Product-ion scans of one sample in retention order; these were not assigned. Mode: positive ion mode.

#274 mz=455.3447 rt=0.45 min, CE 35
#ProductMz  intensity
70.9318  67
73.9862  69
89.0594  100
115.0494  70
305.2845  72

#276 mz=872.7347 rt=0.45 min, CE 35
#ProductMz  intensity
122.0647  54
123.0573  56
172.0599  81
172.1613  86
186.0036  70
193.9126  71
239.7524  100
281.9304  77
556.5394  77
614.8161  82

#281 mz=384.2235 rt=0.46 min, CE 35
#ProductMz  intensity
73.0991  27
103.0385  46
104.0259  26
117.0906  100
152.9484  26
164.9202  28
173.9507  26
224.2331  25

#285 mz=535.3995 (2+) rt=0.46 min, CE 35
#ProductMz  intensity
106.1700  5
112.9326  5
123.9379  5
126.2420  6
129.0591  5
133.0854  24
147.5982  7
173.4613  100
173.5482  9
227.3732  9
331.7143  8
372.2330  10
581.3279  8

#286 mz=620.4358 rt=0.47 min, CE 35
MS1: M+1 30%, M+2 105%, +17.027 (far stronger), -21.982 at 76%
#ProductMz  intensity
89.0594  38
91.0962  10
133.0855  23
233.1903  13
277.2157  32
291.8514  11
338.7803  14
426.4683  11
603.4086  35
620.4397  100

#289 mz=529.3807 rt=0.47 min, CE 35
#ProductMz  intensity
89.0595  100
101.8665  41
133.0854  64
147.0694  41
181.2054  43
246.3105  41
281.0609  36
354.4100  35
383.0423  35
492.9743  37

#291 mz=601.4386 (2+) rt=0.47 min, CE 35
#ProductMz  intensity
133.0854  52
167.4050  12
173.4562  100
173.4659  87
177.1118  29
214.7165  13
281.0211  16
585.4471  16
593.9238  16
632.1627  15
926.5670  16
1022.6962  15

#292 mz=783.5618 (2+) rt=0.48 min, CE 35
#ProductMz  intensity
133.0857  5
154.9741  5
167.2970  5
169.8101  6
173.4610  100
178.4993  6
294.4864  7
406.8434  7
522.8335  8
672.8862  8
709.8294  7
1522.0559  10

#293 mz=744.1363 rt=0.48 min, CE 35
#ProductMz  intensity
89.0594  82
126.8922  42
133.0854  100
139.9938  43
144.1394  45
156.1150  51
168.2182  53
203.8712  53
257.7872  59
275.8714  61
283.8844  58
292.0971  67
305.0469  55
617.8490  63

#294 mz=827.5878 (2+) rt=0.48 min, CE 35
#ProductMz  intensity
169.7115  17
173.4565  100
173.4661  73
178.1885  15
199.1498  14
210.2390  17
222.6278  16
303.0211  15
467.5172  17
596.1772  18
608.9564  18
762.5192  20
916.7288  16
932.4279  18

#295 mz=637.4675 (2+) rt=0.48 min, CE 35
#ProductMz  intensity
133.0858  18
147.3396  15
147.3487  16
147.3588  42
147.3673  14
147.3776  18
173.4607  100
177.1116  15
178.1336  12
224.9600  12
284.8421  13
285.4149  12
713.3135  14
984.5576  15

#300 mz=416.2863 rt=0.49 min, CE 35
#ProductMz  intensity
153.8688  60
164.9201  100
220.2017  60
234.2025  57
291.8453  61
324.8991  57
324.9250  59
367.4156  61

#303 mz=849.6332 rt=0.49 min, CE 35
#ProductMz  intensity
89.0593  52
103.0381  48
133.0854  72
133.9094  47
142.1480  55
177.9132  81
212.9454  72
239.2630  70
336.3716  71
428.1558  75
451.0638  100
696.0521  82
792.3290  81

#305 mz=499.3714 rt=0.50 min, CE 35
#ProductMz  intensity
75.8987  53
87.9091  42
89.0593  100
117.8376  39
133.0851  48
164.9206  57
177.1117  43
294.8786  50
362.8662  70
467.8637  40
485.0174  41
494.4791  47

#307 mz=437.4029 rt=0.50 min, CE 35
#ProductMz  intensity
65.8916  20
93.9255  24
129.9562  22
157.8731  26
164.9201  100
184.9136  23
215.0903  22
232.9067  33
247.0266  27
254.8998  36
318.8460  24
320.2344  30
336.6893  24
384.4023  27

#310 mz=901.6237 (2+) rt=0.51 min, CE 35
#ProductMz  intensity
147.4386  8
173.4550  45
173.4647  100
206.9653  8
220.5833  8
288.3359  9
310.1320  11
333.1080  10
492.5923  9
659.2785  10
1082.0403  11
1217.4330  11
1514.5817  11
1726.5088  12

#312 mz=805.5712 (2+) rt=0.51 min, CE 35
#ProductMz  intensity
173.4573  100
173.4667  38
185.6498  12
190.9294  12
240.2124  13
246.2613  12
309.4480  13
426.0662  12
429.8298  11
455.9433  14
658.9247  15
805.5649  24
1026.1483  14

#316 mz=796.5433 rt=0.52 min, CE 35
#ProductMz  intensity
92.1280  9
119.1057  11
129.1188  14
130.9554  11
154.1929  15
178.2246  15
212.7780  17
221.8268  17
227.2000  27
266.1573  15
346.1346  18
351.2431  17
796.5410  100

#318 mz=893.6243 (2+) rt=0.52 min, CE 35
#ProductMz  intensity
148.8762  8
173.4539  20
173.4633  100
188.3738  7
195.9591  8
196.7425  7
196.7749  8
217.4294  9
220.9721  8
236.1381  10
383.0703  10
414.6147  11
666.4689  12
678.0245  9

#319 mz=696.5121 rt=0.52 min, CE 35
#ProductMz  intensity
89.0594  100
205.9622  56
496.1445  57
509.1611  59
528.6542  73

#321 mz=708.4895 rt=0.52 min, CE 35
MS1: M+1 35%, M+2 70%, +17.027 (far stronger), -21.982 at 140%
#ProductMz  intensity
89.0599  21
133.0863  20
233.1906  18
277.2181  16
313.9039  17
327.0799  18
366.3400  15
383.1442  32
439.2065  48
495.2696  79
551.3321  30
607.3948  36
663.4581  56
708.4985  100

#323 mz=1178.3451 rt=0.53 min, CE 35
#ProductMz  intensity
115.8457  45
120.9159  46
175.1346  59
305.8834  76
327.6563  75
371.0978  100
374.8021  72
567.2946  92
665.9364  88
697.7986  92
793.5734  76

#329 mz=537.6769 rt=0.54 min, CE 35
#ProductMz  intensity
83.1146  34
89.0594  100
105.9303  38
133.0854  80
147.1693  33
235.7321  48
333.0286  33
458.3222  37

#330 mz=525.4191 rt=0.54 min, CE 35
#ProductMz  intensity
85.9105  40
89.0595  100
110.0006  46
133.0855  93
164.9210  54
306.8508  54
396.8421  42
480.9196  43

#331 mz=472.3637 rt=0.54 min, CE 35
#ProductMz  intensity
68.9600  58
84.0607  68
89.0594  88
100.8527  58
103.0387  92
156.0838  67
174.1687  81
202.7974  70
238.1685  100

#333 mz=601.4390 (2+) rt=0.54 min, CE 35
#ProductMz  intensity
133.0856  27
173.4605  100
177.1115  7
188.5310  6
204.7067  6
229.5179  6
230.2117  6
272.1403  6
322.5537  8
603.4063  6
801.6901  8
849.0786  7
930.8247  7
985.4799  9

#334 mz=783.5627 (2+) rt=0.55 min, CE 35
#ProductMz  intensity
133.6004  5
135.5016  6
136.5129  5
141.5249  6
142.2328  4
144.6357  5
173.4599  100
178.1377  5
412.0591  7
470.6414  6
1031.0476  7
1107.1957  7
1353.4144  8
1522.0463  10

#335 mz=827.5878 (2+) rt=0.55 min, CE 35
#ProductMz  intensity
173.4607  100
188.8522  5
189.7317  6
227.5807  6
233.2287  5
269.9690  5
304.9008  5
493.7752  5
602.6895  6
652.5159  5
747.0157  5
949.7073  6

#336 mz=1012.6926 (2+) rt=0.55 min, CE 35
#ProductMz  intensity
173.4580  100
173.4672  21
288.4202  17
419.1144  17
491.9953  18
620.1290  23
739.3338  18
848.3347  19
1243.5632  20
1615.4264  19
1832.5752  20
1916.5057  33
1950.8738  18
1982.1029  19

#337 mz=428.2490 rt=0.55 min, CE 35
#ProductMz  intensity
75.0419  73
76.9368  53
87.1006  50
90.8804  61
103.0389  71
136.0826  51
164.9200  100
172.9702  60
310.9926  58
327.2863  63

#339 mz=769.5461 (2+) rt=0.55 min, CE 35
#ProductMz  intensity
133.0856  83
173.4605  100
177.1117  32
221.1379  21
232.6930  8
327.0586  9
385.3675  11
418.4427  8
624.9543  9
761.5329  16
769.5451  23
1344.9482  9
1388.2888  9
1460.0647  8

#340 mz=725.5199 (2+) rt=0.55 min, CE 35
#ProductMz  intensity
133.0854  42
173.4620  100
177.1115  21
193.8039  8
219.4622  8
344.8936  9
370.9656  8
403.3278  9
459.4773  8
718.0074  12
771.8394  8
1019.2792  10
1095.8333  11
1307.4773  9

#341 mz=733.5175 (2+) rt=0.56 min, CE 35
#ProductMz  intensity
133.0854  31
173.4547  26
173.4637  100
177.1123  20
368.7685  10
501.8829  10
556.5830  13
566.8678  12
691.9206  10
725.0306  11
729.0316  11
790.8326  12
841.9967  12
992.6979  12

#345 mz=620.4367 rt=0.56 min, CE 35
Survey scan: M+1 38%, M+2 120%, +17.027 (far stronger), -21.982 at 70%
#ProductMz  intensity
89.0595  43
104.1276  16
121.0644  16
133.0855  39
147.0800  19
164.9201  20
197.1190  14
233.1887  23
234.8741  15
418.0143  14
420.7862  14
529.5775  14
603.4105  36
620.4391  100

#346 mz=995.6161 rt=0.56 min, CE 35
#ProductMz  intensity
99.0346  46
104.0218  47
113.1015  53
129.8738  68
151.1829  62
232.2639  76
456.4144  88
596.6460  84
660.7289  100

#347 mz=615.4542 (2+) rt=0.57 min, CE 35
#ProductMz  intensity
133.0855  27
152.0441  17
173.4615  100
177.1114  30
190.6547  16
257.0130  17
262.4842  17
288.0383  17
291.3963  15
322.2425  19
871.4257  16
1094.9979  18
1105.8043  19
1216.6270  17

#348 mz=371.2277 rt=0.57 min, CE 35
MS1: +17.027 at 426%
#ProductMz  intensity
101.0598  60
111.0438  69
112.0943  59
129.0543  48
147.0646  53
164.9202  100
165.8592  52
331.3317  50

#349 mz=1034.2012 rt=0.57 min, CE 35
#ProductMz  intensity
113.0414  58
116.9363  63
129.1662  63
129.9843  69
186.8504  80
298.7698  100

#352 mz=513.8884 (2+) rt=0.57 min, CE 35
#ProductMz  intensity
126.1540  9
133.0854  53
170.3821  9
173.4603  100
177.1117  19
188.9647  8
230.4335  9
299.2138  10
328.2049  16
329.2053  17
366.6599  9
453.3424  11
531.6936  11
625.0240  12

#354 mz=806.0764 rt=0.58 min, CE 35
#ProductMz  intensity
89.0595  100
132.1426  59
133.0856  96
365.3858  68

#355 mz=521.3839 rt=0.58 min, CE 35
#ProductMz  intensity
89.0595  97
127.0053  47
130.9115  52
133.0858  100
145.8556  48
206.1180  51
426.9923  48
452.1726  51
500.0483  51

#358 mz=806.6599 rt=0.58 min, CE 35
#ProductMz  intensity
89.0595  56
99.9701  49
119.9927  52
129.1427  62
131.9491  59
179.2028  77
287.1785  83
378.1207  92
406.2015  92
669.1737  92
710.8822  99
744.4993  98
764.5853  100

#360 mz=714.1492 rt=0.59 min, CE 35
#ProductMz  intensity
92.1211  87
112.9306  74
122.8862  94
136.8837  81
215.8734  84
227.0988  85
380.7519  91
410.0898  88
563.1032  83
590.4931  100
602.2137  93

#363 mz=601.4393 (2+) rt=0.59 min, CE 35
#ProductMz  intensity
133.0855  35
134.0894  12
134.9681  9
173.4553  63
173.4648  100
177.1118  23
239.5853  10
261.7824  10
277.6717  9
373.6333  10
404.8576  11
416.2548  12
417.2564  14
573.9844  11

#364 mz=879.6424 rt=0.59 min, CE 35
#ProductMz  intensity
125.9220  15
133.0855  100
135.0059  13
166.8006  14
177.1117  68
219.9359  18
221.1381  20
879.6401  51

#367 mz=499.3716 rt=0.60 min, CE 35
#ProductMz  intensity
80.9011  46
89.0593  81
119.1356  41
133.0859  54
162.9854  49
164.9198  100
171.1540  47
226.8902  51
245.8085  46
294.8776  71
362.8658  61

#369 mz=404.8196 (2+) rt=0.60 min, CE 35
#ProductMz  intensity
150.4444  9
156.8140  9
164.9201  100
173.4570  66
173.4665  26
175.8652  11
189.5280  10
201.6668  11
237.3216  10
284.8691  20
291.2177  11
306.8515  38
412.7889  11
735.8161  26

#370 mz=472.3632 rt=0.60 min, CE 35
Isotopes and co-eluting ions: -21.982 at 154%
#ProductMz  intensity
68.0370  94
69.0544  81
133.0854  100
334.8992  91
354.7565  98
391.7807  98

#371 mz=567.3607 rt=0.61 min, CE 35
#ProductMz  intensity
89.0595  100
164.9202  64
181.0083  43
411.3883  34
420.3964  35
447.4579  39

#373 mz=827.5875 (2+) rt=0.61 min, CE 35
#ProductMz  intensity
136.5746  12
147.3470  16
147.3568  45
147.3668  24
147.3762  20
150.1086  12
173.4616  100
252.0584  14
255.0337  12
362.4906  13
492.5219  15
676.4056  15
1063.1191  17
1336.0502  16

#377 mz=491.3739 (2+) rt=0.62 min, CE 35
#ProductMz  intensity
133.0854  59
173.4553  50
173.4647  100
177.1115  32
208.9474  18
221.1384  29
272.7580  18
288.9211  30
356.8479  19
384.2362  27
563.3107  20
602.7916  20
841.2192  19
886.1075  20

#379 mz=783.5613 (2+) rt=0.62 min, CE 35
#ProductMz  intensity
147.3307  25
147.3490  36
147.3588  86
147.3676  32
147.3782  27
173.4566  100
173.4662  67
422.7022  25
591.7343  29
765.0187  29
790.5958  26
830.7470  24
1356.8936  26
1522.0624  37

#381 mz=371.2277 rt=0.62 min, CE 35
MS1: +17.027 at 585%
#ProductMz  intensity
61.0093  67
101.0593  100
108.0272  77
129.0540  71
164.9204  99
164.9619  82
179.2300  66
234.0185  71
268.2626  67
298.2271  63

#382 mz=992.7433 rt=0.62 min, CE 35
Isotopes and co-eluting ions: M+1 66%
#ProductMz  intensity
102.9396  55
142.8546  81
165.0736  92
168.8489  80
339.3615  100
707.9324  100

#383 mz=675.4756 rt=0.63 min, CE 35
#ProductMz  intensity
82.9423  36
89.0595  100
90.0629  33
97.0496  33
133.0855  65
138.9065  33
154.1979  35
163.9702  33
188.9592  32
362.4112  41
537.5505  36
572.0526  42
615.0321  42
627.2960  41

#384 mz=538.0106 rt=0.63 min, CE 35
#ProductMz  intensity
71.0854  54
87.0436  52
89.0594  100
97.0760  48
133.0854  80
186.0428  43
303.8576  49
307.1409  63
320.1754  53
364.9027  45
370.2607  45
465.9908  49

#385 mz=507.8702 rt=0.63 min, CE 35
#ProductMz  intensity
71.0853  38
89.0595  100
96.8998  39
114.8367  42
116.0974  43
122.0062  39
133.0853  51
230.0341  42
291.9835  45
445.6948  43
463.7947  41

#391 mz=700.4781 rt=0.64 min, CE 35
#ProductMz  intensity
84.0921  25
89.0600  72
110.0299  31
124.1251  32
133.0865  100
224.1375  30
321.9507  31
346.8546  25
362.2866  28
413.1269  30
453.9017  27
493.8031  28

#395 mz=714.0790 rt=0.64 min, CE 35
#ProductMz  intensity
89.0600  100
133.0862  63
187.0224  58
221.7603  63
320.7979  74
567.2042  67
581.6389  62
656.9940  59
709.0961  76

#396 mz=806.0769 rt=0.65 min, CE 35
#ProductMz  intensity
87.0441  30
89.0594  74
133.0854  100
140.0783  30
149.0698  29
190.9639  43
198.1544  36
264.8981  37
278.0807  45
305.3216  38
554.5153  45
564.1781  49
630.9499  56
698.6225  50

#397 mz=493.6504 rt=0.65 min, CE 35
#ProductMz  intensity
89.0594  82
119.8698  85
122.9327  76
133.0853  100
168.9480  71
210.1159  82
271.8059  89
315.3297  78
324.6743  71
330.3863  89
337.7545  85
456.8857  78

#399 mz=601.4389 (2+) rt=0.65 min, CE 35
#ProductMz  intensity
133.0855  57
134.0890  12
151.6297  13
173.4550  41
173.4644  100
177.1119  23
196.0616  12
227.5465  12
262.9230  14
339.8681  15
417.2607  16
1099.8335  14
1110.7948  14
1141.0854  15

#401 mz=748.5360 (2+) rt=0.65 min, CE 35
#ProductMz  intensity
133.0854  17
163.8582  15
173.4558  100
173.4656  98
201.9177  15
217.3461  17
268.5226  16
306.9466  15
348.7170  16
401.6894  15
472.3060  17
644.6239  16
750.5428  20
1453.9441  27

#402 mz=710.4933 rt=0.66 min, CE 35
#ProductMz  intensity
87.0443  57
89.0601  100
133.0865  61
305.3784  38
306.8542  34
496.2719  77
497.2746  48
609.4001  41
643.0117  34
703.2309  39

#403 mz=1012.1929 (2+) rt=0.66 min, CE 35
#ProductMz  intensity
173.4597  100
182.7341  11
192.1258  12
201.0365  15
204.4207  13
218.4175  16
221.3997  13
246.8660  13
261.8188  14
409.8405  14
523.1930  14
532.7416  16
660.0690  14
662.6648  14

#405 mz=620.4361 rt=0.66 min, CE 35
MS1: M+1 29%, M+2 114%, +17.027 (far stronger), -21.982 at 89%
#ProductMz  intensity
89.0595  44
107.0456  19
133.0855  33
138.1817  18
171.9099  19
201.2186  17
232.8696  20
233.1895  21
245.2210  20
356.8764  20
426.7850  23
438.8131  22
603.4072  46
620.4391  100

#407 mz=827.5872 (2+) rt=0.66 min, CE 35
#ProductMz  intensity
159.5424  9
159.8936  6
165.3220  7
173.4593  100
179.9456  7
372.0101  8
585.8408  8
834.2545  10
1301.5059  12
1609.1071  11

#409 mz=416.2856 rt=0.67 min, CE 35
#ProductMz  intensity
85.9961  53
89.0595  100
99.0090  58
126.8846  49
160.1651  51
164.9206  56
287.3535  54
308.7347  58
361.4159  68
403.2498  54

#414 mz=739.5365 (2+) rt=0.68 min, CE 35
#ProductMz  intensity
133.0855  7
134.9512  5
158.5484  6
163.1218  5
168.1919  7
173.4626  100
228.7263  7
233.9972  7
282.4769  7
298.7005  7
874.3032  8

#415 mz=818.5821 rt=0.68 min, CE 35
#ProductMz  intensity
89.0595  59
103.0388  55
133.0853  93
172.8678  71
177.1124  77
241.2159  100
264.0533  78
295.9759  84
342.6991  79
411.9702  94
562.5650  79
618.5509  90

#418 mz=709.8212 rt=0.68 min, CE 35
#ProductMz  intensity
87.0445  26
89.0600  100
133.0863  36
190.9376  21
195.9747  20
230.1593  24
439.8858  21
494.1110  21
495.2675  22
496.2719  34
549.6597  25
552.3362  39
608.3941  50
664.4600  75

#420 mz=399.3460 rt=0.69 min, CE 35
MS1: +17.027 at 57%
#ProductMz  intensity
94.6676  13
95.2049  14
118.2160  14
120.6048  14
126.2841  14
134.2455  12
172.3404  13
173.4554  68
173.4650  100
206.2673  13
291.5197  13
300.8348  14

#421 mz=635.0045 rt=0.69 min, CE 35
#ProductMz  intensity
97.9719  75
129.9442  85
166.8806  98
259.1701  90
324.3856  82
354.6689  83
603.0198  100

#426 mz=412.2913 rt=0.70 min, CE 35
#ProductMz  intensity
87.0438  90
113.9311  96
159.1504  93
160.9606  90
253.7808  99
255.9458  86
396.8576  100

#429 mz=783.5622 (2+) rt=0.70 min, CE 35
#ProductMz  intensity
152.1645  5
157.5459  5
173.4610  100
214.2623  6
227.6219  6
229.1044  7
266.8370  6
281.1008  6
310.0868  7
384.6179  7
461.4227  7
1410.9592  7
1503.2214  7
1522.0540  8

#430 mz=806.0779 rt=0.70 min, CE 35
#ProductMz  intensity
89.0594  73
107.0127  29
133.0854  100
187.8960  37
211.0361  45
273.3142  43
275.0281  41
281.1270  45
309.2459  45
370.0723  47
404.7105  43

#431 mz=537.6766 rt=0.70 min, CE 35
#ProductMz  intensity
89.0594  100
122.0630  33
125.0656  35
157.8032  30
335.3860  34
397.3643  30
419.8551  32
513.4810  32
520.4810  33

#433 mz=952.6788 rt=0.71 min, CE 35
#ProductMz  intensity
118.0094  60
124.0037  65
125.9509  59
146.8632  79
148.0444  69
158.1449  71
159.1193  71
302.0121  95
312.6781  87
354.2885  86
368.8138  87
573.4373  100
582.4308  96
624.9597  96

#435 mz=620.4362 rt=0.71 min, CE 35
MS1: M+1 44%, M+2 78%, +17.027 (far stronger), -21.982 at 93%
#ProductMz  intensity
89.0595  28
121.0646  10
133.0855  25
277.2160  20
320.2664  9
491.2860  9
529.3094  12
603.4131  20
620.4403  100

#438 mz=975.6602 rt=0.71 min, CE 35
#ProductMz  intensity
109.9345  45
188.9577  76
220.0928  80
423.7073  83
445.9298  92
502.3308  79
819.9402  86
969.6666  100

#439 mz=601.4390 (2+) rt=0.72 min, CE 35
#ProductMz  intensity
133.0856  68
147.3436  19
147.3534  39
147.3638  38
147.3733  17
173.4632  100
251.8516  15
297.9573  15
318.8556  14
372.8832  18
446.6410  16
583.7850  18
693.5347  18
1128.4857  16

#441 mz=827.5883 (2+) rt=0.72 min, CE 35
#ProductMz  intensity
157.5170  6
173.4612  100
179.9014  5
206.6490  6
209.5694  5
217.3506  6
237.1864  5
282.0450  6
293.8526  6
311.2319  6
490.1591  7
552.9753  7
827.5840  8
1609.0856  8

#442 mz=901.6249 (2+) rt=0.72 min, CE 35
#ProductMz  intensity
173.4558  100
173.4662  80
181.9775  12
215.8866  11
216.2262  13
243.6731  13
271.6898  15
751.7255  13
863.9145  16
1265.2515  16
1399.9066  13
1560.2653  16
1560.6343  13
1789.4680  16

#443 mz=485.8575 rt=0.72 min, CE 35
#ProductMz  intensity
69.9902  32
89.0594  100
110.0569  39
133.0856  82
177.1118  37
216.8272  36

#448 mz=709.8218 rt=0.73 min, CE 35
#ProductMz  intensity
89.0601  100
133.0863  57
138.9515  25
177.1125  44
309.7572  24
496.2727  85
552.3346  52
608.4005  28
664.4596  51
682.7683  27

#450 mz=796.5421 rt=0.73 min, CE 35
#ProductMz  intensity
86.0525  10
128.1524  18
144.0912  18
161.0361  20
168.9007  23
227.1998  41
236.0293  27
369.2996  24
419.3589  22
429.7916  24
521.8565  26
796.5443  100

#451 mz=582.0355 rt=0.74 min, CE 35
#ProductMz  intensity
89.0594  100
133.0858  38
142.0128  37
156.8400  36
222.0751  31
251.1561  36
262.1754  41
270.8641  31
308.9997  37
515.2245  37
559.8810  36

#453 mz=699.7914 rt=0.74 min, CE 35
#ProductMz  intensity
89.0601  87
131.0714  98
140.8882  71
145.8978  88
212.9986  90
322.3354  100
386.6739  83
410.9131  88
452.2003  97

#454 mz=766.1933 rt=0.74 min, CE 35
#ProductMz  intensity
128.5492  4
139.5582  4
143.4705  4
147.5907  6
157.5983  4
173.4532  14
173.4596  100
173.4680  15
178.2578  5
186.3792  6
206.2020  5
230.8639  5
259.5760  6
424.6777  7

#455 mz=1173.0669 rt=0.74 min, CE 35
#ProductMz  intensity
136.1431  68
187.7798  91
227.8584  90
305.2368  96
322.0046  87
354.9581  88
383.6935  95
437.1269  99
640.6035  100

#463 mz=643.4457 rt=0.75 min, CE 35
#ProductMz  intensity
87.0438  40
89.0594  100
133.0853  70
291.7369  34
294.0256  33
342.1264  42
622.6004  35

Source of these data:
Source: Homo sapiens
Mass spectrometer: Obitrap ID-X Tribrid
Study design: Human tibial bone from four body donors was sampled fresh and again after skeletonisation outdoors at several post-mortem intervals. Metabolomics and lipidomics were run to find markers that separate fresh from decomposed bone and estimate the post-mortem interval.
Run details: clinical group: deceased body donor; material: tibial bone; decomposition stage: Skeletonised; method: reversed-phase C18, positive ESI, lipidomics; time: 219 days post-mortem
Title: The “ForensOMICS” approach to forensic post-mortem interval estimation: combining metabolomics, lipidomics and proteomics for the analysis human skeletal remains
